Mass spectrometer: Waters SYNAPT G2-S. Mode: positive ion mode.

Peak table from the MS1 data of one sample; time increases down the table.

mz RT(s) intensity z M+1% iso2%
150.969 698 2.1e2 - - -
266.873 698 1.8e2 - - -
212.934 698 1.7e2 - - -
250.892 698 1.7e2 - - -
200.878 698 1.6e2 - - -
130.982 698 1.4e2 - - -
272.866 699 1.7e2 - - -
287.272 699 1.2e2 - - -
235.149 699 9.4e1 - - -
163.112 699 9.2e1 - - -
117.070 700 1.8e2 - - -
220.112 700 1.7e2 - - -
221.154 700 1.3e2 - - -
105.070 700 1.2e2 - - -
147.080 700 8.3e1 - - -
277.077 701 1.8e2 - - -
150.027 701 1.6e2 - - -
187.148 701 1.6e2 - - -
372.103 701 1.4e2 - - -
227.022 701 1.2e2 - - -
160.862 702 1.4e2 - - -
120.959 702 1.4e2 - - -
178.873 702 1.3e2 - - -
220.059 702 1.1e2 - - -
164.984 702 9.0e1 - - -
203.904 703 4.3e2 - - -
280.872 703 3.2e2 - - -
162.878 703 3.1e2 - - -
303.883 703 2.3e2 - - -
114.948 703 2.2e2 - - -
202.940 703 2.2e2 - - -
276.894 703 2.0e2 - - -
254.870 703 2.0e2 - - -
379.017 703 1.8e2 - - -
222.112 703 1.6e2 - - -
150.113 703 1.6e2 - - -
156.890 703 1.4e2 - - -
206.888 703 1.3e2 - - -
158.972 703 1.2e2 - - -
178.894 703 1.2e2 - - -
